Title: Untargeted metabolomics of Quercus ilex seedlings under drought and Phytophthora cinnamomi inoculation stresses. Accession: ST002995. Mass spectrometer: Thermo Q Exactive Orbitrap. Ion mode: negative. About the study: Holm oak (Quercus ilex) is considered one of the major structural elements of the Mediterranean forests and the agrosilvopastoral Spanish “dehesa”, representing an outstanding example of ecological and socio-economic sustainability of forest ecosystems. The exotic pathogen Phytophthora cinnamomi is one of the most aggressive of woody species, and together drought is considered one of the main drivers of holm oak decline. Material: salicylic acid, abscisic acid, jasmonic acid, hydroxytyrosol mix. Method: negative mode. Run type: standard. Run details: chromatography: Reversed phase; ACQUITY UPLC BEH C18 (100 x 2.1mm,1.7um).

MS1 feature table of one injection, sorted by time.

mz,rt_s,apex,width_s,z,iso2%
701.8437,649,1.6e5,15,-,-
548.9578,649,1.2e5,7,-,-
534.8602,649,1.2e5,11,-,-
133.9234,649,9.0e4,6,-,-
313.1642,650,3.7e5,6,-,-
450.9128,650,1.1e5,19,-,-
336.8555,650,9.9e4,7,-,-
439.8883,650,9.2e4,8,-,-
278.9373,650,8.8e4,12,-,-
132.9482,650,1.7e5,134,-,-
111.9976,650,1.0e5,15,-,-
634.8900,651,4.1e5,39,-,-
533.2271,651,1.5e5,6,-,-
546.8344,651,8.7e4,14,-,-
112.4199,652,5.7e5,6,-,-
407.1872,652,3.7e5,29,-,-
332.1736,652,1.3e5,7,-,-
130.9491,652,1.1e5,8,-,-
375.2568,652,1.1e5,8,-,-
196.8946,652,1.1e5,12,-,-
113.5566,653,8.0e5,9,-,-
145.9235,653,4.6e5,122,-,-
465.2136,653,3.6e5,4,-,-
510.8807,653,2.9e5,191,-,-
100.9307,653,1.8e5,75,-,-
582.9185,653,1.4e5,13,-,-
176.9358,653,1.3e5,21,-,-
602.8705,653,9.3e4,6,-,-
442.8940,654,3.7e5,190,-,-
100.9259,654,2.2e5,66,-,-
401.9252,654,1.7e5,54,-,-
174.9637,654,1.4e5,12,-,-
444.8921,654,1.2e5,23,-,-
837.8173,654,1.1e5,7,-,-
159.9819,654,1.1e5,14,-,-
163.0035,654,1.0e5,18,-,-
510.8599,654,1.0e5,12,-,-
458.8374,654,1.0e5,8,-,-
193.0715,654,9.4e4,7,-,-
578.8684,655,2.3e5,99,-,-
